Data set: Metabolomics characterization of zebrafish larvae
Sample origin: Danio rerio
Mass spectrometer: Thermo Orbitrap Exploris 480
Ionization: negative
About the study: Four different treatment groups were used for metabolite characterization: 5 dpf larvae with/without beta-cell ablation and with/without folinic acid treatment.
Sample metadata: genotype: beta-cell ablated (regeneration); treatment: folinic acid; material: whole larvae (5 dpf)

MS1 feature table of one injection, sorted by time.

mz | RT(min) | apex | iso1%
422.076 | 2.46 | 2.0e5 | -
206.155 | 2.46 | 1.6e5 | -
795.517 | 2.46 | 1.6e5 | 55
771.517 | 2.46 | 1.3e5 | 46
156.987 | 2.46 | 1.2e5 | -
489.192 | 2.46 | 1.1e5 | -
172.958 | 2.46 | 1.0e5 | -
444.081 | 2.46 | 1.0e5 | -
254.096 | 2.46 | 8.2e4 | -
224.803 | 2.46 | 6.7e4 | -
396.275 | 2.46 | 6.6e4 | -
498.290 | 2.47 | 4.5e5 | 39
281.060 | 2.47 | 4.2e5 | -
362.164 | 2.47 | 2.8e5 | -
433.290 | 2.47 | 1.9e5 | -
780.482 | 2.47 | 1.8e5 | 46
334.133 | 2.47 | 1.6e5 | -
279.042 | 2.47 | 1.4e5 | -
117.039 | 2.47 | 1.3e5 | -
201.113 | 2.47 | 1.2e5 | -
387.202 | 2.47 | 1.2e5 | -
315.099 | 2.47 | 1.1e5 | -
521.218 | 2.47 | 1.1e5 | -
129.092 | 2.47 | 9.9e4 | -
409.236 | 2.47 | 9.2e4 | -
327.218 | 2.47 | 8.4e4 | -
639.411 | 2.47 | 7.7e4 | -
333.207 | 2.47 | 7.3e4 | -
209.082 | 2.47 | 6.3e4 | -
162.982 | 2.47 | 6.1e4 | -
250.959 | 2.48 | 2.0e5 | -
270.208 | 2.48 | 1.1e5 | -
395.207 | 2.48 | 1.0e5 | -
198.034 | 2.48 | 9.0e4 | -
89.611 | 2.48 | 6.8e4 | -
152.030 | 2.49 | 6.0e5 | 11
152.033 | 2.49 | 5.9e5 | 12
772.633 | 2.49 | 4.8e5 | -
407.274 | 2.49 | 3.9e5 | 29
255.081 | 2.49 | 3.3e5 | -
